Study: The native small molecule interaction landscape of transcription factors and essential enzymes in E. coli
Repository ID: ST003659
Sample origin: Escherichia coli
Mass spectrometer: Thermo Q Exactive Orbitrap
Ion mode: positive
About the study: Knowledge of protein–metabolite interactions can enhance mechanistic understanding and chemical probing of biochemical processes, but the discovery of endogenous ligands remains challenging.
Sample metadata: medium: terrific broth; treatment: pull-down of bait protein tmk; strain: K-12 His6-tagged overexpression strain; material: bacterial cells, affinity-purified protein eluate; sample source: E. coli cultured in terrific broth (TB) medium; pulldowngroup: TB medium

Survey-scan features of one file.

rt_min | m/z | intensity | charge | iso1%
2.37 | 134.972 | 2.8e4 | - | -
2.39 | 235.331 | 5.3e4 | - | -
2.39 | 195.066 | 3.6e4 | - | -
2.41 | 709.185 | 6.5e4 | - | -
2.41 | 222.962 | 4.6e4 | - | -
2.43 | 196.070 | 6.7e4 | - | -
2.43 | 224.257 | 4.6e4 | - | -
2.43 | 111.092 | 3.1e4 | - | -
2.45 | 198.039 | 4.1e4 | - | -
2.45 | 121.130 | 2.4e4 | - | -
2.47 | 201.069 | 4.3e4 | - | -
2.47 | 219.085 | 3.7e4 | - | -
2.50 | 117.959 | 5.0e4 | - | -
2.52 | 363.197 | 4.8e4 | - | -
2.52 | 233.043 | 4.7e4 | - | -
2.54 | 242.029 | 7.7e4 | - | -
2.54 | 218.045 | 5.3e4 | - | -
2.56 | 279.084 | 9.0e4 | - | -
2.56 | 493.406 | 7.8e4 | - | -
2.56 | 281.080 | 5.1e4 | - | -
2.58 | 298.017 | 8.0e4 | - | -
2.58 | 329.246 | 6.1e4 | - | -
2.60 | 176.057 | 4.6e4 | - | -
2.60 | 443.973 | 4.3e4 | - | -
2.62 | 295.168 | 4.6e4 | - | -
2.62 | 282.044 | 4.5e4 | - | -
2.62 | 222.961 | 3.7e4 | - | -
2.64 | 338.009 | 6.1e4 | - | -
2.64 | 273.035 | 3.5e4 | - | -
2.64 | 222.889 | 3.4e4 | - | -
2.64 | 403.980 | 3.1e4 | - | -
2.67 | 203.241 | 4.0e4 | - | -
2.69 | 217.084 | 3.9e4 | - | -
2.69 | 240.221 | 3.8e4 | - | -
2.73 | 202.216 | 4.8e4 | - | -
2.73 | 233.043 | 4.2e4 | - | -
2.75 | 364.189 | 7.1e4 | - | -
2.75 | 303.103 | 5.7e4 | - | -
2.75 | 146.153 | 4.0e4 | - | -
2.79 | 293.172 | 9.7e4 | - | -
2.79 | 203.243 | 8.5e4 | - | -
2.79 | 322.171 | 5.3e4 | - | -
2.79 | 218.045 | 4.0e4 | - | -
2.82 | 261.073 | 7.9e4 | - | -
2.82 | 263.069 | 5.0e4 | - | -
2.84 | 235.139 | 6.2e4 | - | -
2.84 | 339.007 | 4.7e4 | - | -
2.84 | 134.117 | 3.9e4 | - | -
2.84 | 118.259 | 2.8e4 | - | -
2.86 | 187.113 | 4.2e4 | - | -
2.88 | 204.251 | 7.3e4 | - | -
2.88 | 531.148 | 3.1e4 | - | -
2.97 | 293.243 | 5.2e4 | - | -
2.97 | 159.149 | 4.9e4 | - | -
3.01 | 200.980 | 5.9e4 | - | -
3.03 | 340.881 | 7.9e4 | - | -
3.03 | 531.148 | 4.6e4 | - | -
3.05 | 877.817 | 4.0e4 | - | -
3.05 | 258.023 | 3.7e4 | - | -
3.07 | 553.129 | 6.6e4 | - | -
3.07 | 217.084 | 3.6e4 | - | -
3.09 | 235.140 | 8.8e4 | - | -
3.09 | 192.052 | 6.4e4 | - | -
3.09 | 298.215 | 5.0e4 | - | -
3.09 | 233.043 | 4.2e4 | - | -
3.11 | 186.221 | 6.6e4 | - | -
3.20 | 302.228 | 5.8e4 | - | -
3.22 | 134.117 | 3.1e4 | - | -
3.29 | 158.986 | 6.9e4 | - | -
3.29 | 521.095 | 3.2e4 | - | -
3.29 | 118.259 | 3.2e4 | - | -
3.33 | 143.154 | 2.8e4 | - | -
3.35 | 338.009 | 4.2e4 | - | -
3.35 | 298.017 | 4.2e4 | - | -
3.37 | 309.168 | 5.6e4 | - | -
3.37 | 117.986 | 2.8e4 | - | -
3.39 | 224.257 | 3.2e4 | - | -
3.41 | 235.139 | 8.6e4 | - | -
3.41 | 1391.374 | 5.3e4 | - | -
3.41 | 139.987 | 4.6e4 | - | -
3.41 | 240.221 | 4.4e4 | - | -
3.46 | 220.246 | 8.0e4 | - | -
3.48 | 132.138 | 5.4e4 | - | -
3.48 | 380.873 | 3.9e4 | - | -
3.48 | 375.139 | 3.3e4 | - | -
3.50 | 181.100 | 5.6e4 | - | -
3.50 | 118.092 | 3.3e4 | - | -
3.52 | 235.334 | 9.4e4 | - | -
3.52 | 372.284 | 7.1e4 | - | -
3.52 | 194.117 | 4.3e4 | - | -
3.52 | 155.117 | 4.1e4 | - | -
3.52 | 152.070 | 3.4e4 | - | -
3.54 | 324.169 | 5.3e4 | - | -
3.54 | 159.149 | 2.8e4 | - | -
3.56 | 272.233 | 4.1e4 | - | -
3.58 | 203.242 | 9.8e4 | - | -
3.58 | 319.167 | 3.8e4 | - | -
3.61 | 120.138 | 9.3e4 | - | -
3.67 | 302.228 | 4.9e4 | - | -
3.69 | 235.139 | 9.5e4 | - | -
3.71 | 252.119 | 7.4e4 | - | -
3.71 | 329.245 | 5.9e4 | - | -
3.71 | 877.818 | 4.3e4 | - | -
3.73 | 261.073 | 4.6e4 | - | -
3.73 | 233.079 | 3.4e4 | - | -
3.75 | 367.148 | 5.7e4 | - | -
3.75 | 202.216 | 4.3e4 | - | -
3.75 | 142.948 | 3.4e4 | - | -
3.78 | 200.219 | 6.7e4 | - | -
3.80 | 509.139 | 6.6e4 | - | -
3.82 | 282.044 | 4.3e4 | - | -
3.82 | 381.190 | 3.9e4 | - | -
3.84 | 575.111 | 6.1e4 | - | -
3.84 | 118.094 | 3.4e4 | - | -
3.86 | 377.178 | 6.1e4 | - | -
3.86 | 181.100 | 4.3e4 | - | -
3.86 | 118.020 | 3.3e4 | - | -
3.88 | 1067.416 | 7.2e4 | - | -
3.88 | 375.266 | 6.7e4 | - | -
3.88 | 158.985 | 4.5e4 | - | -
3.88 | 192.052 | 4.1e4 | - | -
3.90 | 302.228 | 4.3e4 | - | -
3.93 | 224.257 | 3.7e4 | - | -
3.95 | 118.259 | 4.0e4 | - | -
3.97 | 293.172 | 5.4e4 | - | -
3.97 | 139.987 | 5.3e4 | - | -
3.97 | 196.070 | 4.2e4 | - | -
3.97 | 324.169 | 4.2e4 | - | -
4.01 | 531.147 | 6.4e4 | - | -
4.07 | 144.138 | 4.6e4 | - | -
4.10 | 186.911 | 7.7e4 | - | -
4.10 | 309.167 | 7.3e4 | - | -
4.10 | 137.115 | 7.1e4 | - | -
4.10 | 341.996 | 5.0e4 | - | -
4.12 | 204.251 | 7.5e4 | - | -
4.12 | 317.210 | 4.6e4 | - | -
4.12 | 117.986 | 4.0e4 | - | -
4.14 | 132.138 | 5.7e4 | - | -
4.20 | 260.063 | 6.0e4 | - | -
4.20 | 380.873 | 3.9e4 | - | -
4.22 | 575.111 | 6.4e4 | - | -
4.22 | 877.818 | 5.3e4 | - | -
4.22 | 329.245 | 5.0e4 | - | -
4.22 | 204.246 | 3.7e4 | - | -
4.25 | 232.086 | 5.8e4 | - | -
4.29 | 302.228 | 4.7e4 | - | -
4.37 | 295.236 | 5.7e4 | - | -
4.39 | 324.169 | 4.5e4 | - | -
4.39 | 159.149 | 4.4e4 | - | -
4.39 | 202.216 | 4.0e4 | - | -
4.42 | 525.083 | 4.9e4 | - | -
4.46 | 181.100 | 4.5e4 | - | -
4.46 | 520.291 | 4.2e4 | - | -
4.50 | 329.246 | 5.1e4 | - | -
4.57 | 164.929 | 6.4e4 | - | -
4.57 | 118.020 | 3.6e4 | - | -
4.63 | 459.110 | 5.3e4 | - | -
4.63 | 279.264 | 4.9e4 | - | -
4.63 | 132.138 | 4.4e4 | - | -
4.67 | 324.169 | 5.5e4 | - | -
4.69 | 536.233 | 5.5e4 | - | -
4.69 | 118.092 | 4.0e4 | - | -
4.71 | 321.168 | 4.9e4 | - | -
4.71 | 118.225 | 3.1e4 | - | -
4.76 | 144.138 | 4.2e4 | - | -
4.80 | 364.187 | 5.2e4 | - | -
4.80 | 118.020 | 5.0e4 | - | -
4.80 | 158.985 | 4.9e4 | - | -
4.82 | 553.129 | 7.2e4 | - | -
4.84 | 419.118 | 4.7e4 | - | -
4.84 | 404.178 | 4.4e4 | - | -
4.84 | 202.216 | 4.1e4 | - | -
4.91 | 126.127 | 5.9e4 | - | -
4.91 | 204.251 | 5.3e4 | - | -
4.93 | 137.115 | 6.4e4 | - | -
4.97 | 877.818 | 5.5e4 | - | -
4.97 | 204.247 | 4.2e4 | - | -
4.99 | 309.167 | 6.5e4 | - | -
4.99 | 399.160 | 5.9e4 | - | -
5.01 | 181.130 | 4.5e4 | - | -
5.03 | 186.221 | 6.6e4 | - | -
5.03 | 241.230 | 4.8e4 | - | -
5.03 | 329.246 | 4.7e4 | - | -
5.06 | 192.174 | 9.0e4 | - | -
5.06 | 525.082 | 4.1e4 | - | -
5.08 | 132.138 | 3.9e4 | - | -
5.10 | 240.221 | 7.4e4 | - | -
5.14 | 377.178 | 8.4e4 | - | -
5.14 | 152.070 | 4.9e4 | - | -
5.18 | 381.190 | 7.1e4 | - | -
5.20 | 355.196 | 5.5e4 | - | -
5.20 | 143.154 | 3.5e4 | - | -
5.27 | 204.251 | 6.7e4 | - | -
5.27 | 180.101 | 6.3e4 | - | -
5.29 | 317.218 | 7.2e4 | - | -
5.29 | 324.169 | 6.8e4 | - | -
5.35 | 514.251 | 5.3e4 | - | -
5.37 | 302.228 | 4.3e4 | - | -
5.39 | 126.127 | 6.6e4 | - | -
5.46 | 342.197 | 6.8e4 | - | -
5.46 | 202.216 | 4.0e4 | - | -
5.50 | 186.221 | 8.0e4 | - | -
5.50 | 117.986 | 4.4e4 | - | -
5.52 | 419.118 | 6.8e4 | - | -
5.52 | 709.184 | 5.7e4 | - | -
5.54 | 146.153 | 3.3e4 | - | -
5.58 | 525.082 | 5.3e4 | - | -
5.58 | 157.988 | 3.9e4 | - | -
5.61 | 369.150 | 9.5e4 | - | -
5.61 | 232.086 | 5.6e4 | - | -
5.65 | 132.138 | 6.4e4 | - | -
5.65 | 242.284 | 6.3e4 | - | -
5.69 | 326.053 | 7.0e4 | - | -
5.71 | 121.130 | 4.8e4 | - | -
5.71 | 156.078 | 4.2e4 | - | -
5.73 | 235.330 | 8.8e4 | - | -
5.73 | 204.251 | 7.6e4 | - | -
5.73 | 224.257 | 3.7e4 | - | -
5.75 | 317.218 | 6.8e4 | - | -
5.80 | 459.111 | 6.5e4 | - | -
5.80 | 329.246 | 6.3e4 | - | -
5.82 | 218.189 | 8.1e4 | - | -
5.82 | 234.917 | 8.0e4 | - | -
5.82 | 341.995 | 7.4e4 | - | -
5.82 | 126.127 | 5.6e4 | - | -
5.84 | 314.279 | 7.5e4 | - | -
5.84 | 197.164 | 6.0e4 | - | -
5.84 | 118.020 | 3.9e4 | - | -
5.86 | 274.909 | 8.3e4 | - | -
5.86 | 156.990 | 5.4e4 | - | -
5.88 | 298.215 | 9.8e4 | - | -
5.88 | 181.130 | 6.5e4 | - | -
5.88 | 117.986 | 5.0e4 | - | -
5.90 | 168.945 | 8.7e4 | - | -
5.90 | 208.937 | 5.7e4 | - | -
5.90 | 525.082 | 4.7e4 | - | -
5.92 | 342.196 | 6.3e4 | - | -
5.92 | 392.024 | 5.9e4 | - | -
5.97 | 514.252 | 6.1e4 | - | -
6.01 | 369.150 | 4.3e4 | - | -
6.07 | 364.187 | 5.5e4 | - | -
6.09 | 118.259 | 6.7e4 | - | -
6.11 | 192.174 | 8.4e4 | - | -
6.14 | 240.221 | 5.0e4 | - | -
6.20 | 186.221 | 5.9e4 | - | -
6.24 | 152.070 | 6.6e4 | - | -
6.26 | 292.180 | 5.5e4 | - | -
6.26 | 241.230 | 4.8e4 | - | -
6.28 | 118.091 | 8.4e4 | - | -
6.32 | 126.127 | 4.9e4 | - | -
6.39 | 203.242 | 8.6e4 | - | -
6.39 | 514.252 | 4.6e4 | - | -
6.41 | 400.109 | 8.4e4 | - | -
6.41 | 877.818 | 7.4e4 | - | -
6.43 | 317.218 | 7.3e4 | - | -
6.45 | 1067.415 | 8.4e4 | - | -
6.45 | 232.086 | 5.0e4 | - | -
6.47 | 709.182 | 4.9e4 | - | -
6.49 | 324.169 | 9.8e4 | - | -
6.51 | 442.125 | 5.1e4 | - | -
6.55 | 120.131 | 7.5e4 | - | -
6.55 | 381.127 | 7.1e4 | - | -
6.58 | 292.180 | 7.7e4 | - | -
6.60 | 118.093 | 8.2e4 | - | -
6.60 | 337.178 | 7.1e4 | - | -
6.62 | 218.189 | 8.6e4 | - | -
6.66 | 121.130 | 5.9e4 | - | -
6.72 | 186.221 | 6.1e4 | - | -
6.78 | 186.109 | 9.9e4 | - | -
6.80 | 381.127 | 7.5e4 | - | -
6.91 | 329.245 | 7.9e4 | - | -
6.93 | 368.151 | 9.8e4 | - | -
6.95 | 180.101 | 5.9e4 | - | -
6.97 | 445.125 | 8.5e4 | - | -
7.03 | 362.132 | 8.7e4 | - | -
7.03 | 453.228 | 7.7e4 | - | -
7.05 | 118.166 | 9.5e4 | - | -
7.19 | 877.817 | 8.2e4 | - | -
7.31 | 405.276 | 9.1e4 | - | -
7.37 | 180.096 | 8.3e4 | - | -
7.45 | 186.110 | 8.4e4 | - | -
7.51 | 333.204 | 9.8e4 | - | -
7.67 | 362.133 | 9.3e4 | - | -
7.71 | 546.455 | 9.9e4 | - | -
7.71 | 1377.016 | 8.9e4 | - | -
7.83 | 534.400 | 8.8e4 | - | -
8.07 | 329.245 | 9.7e4 | - | -
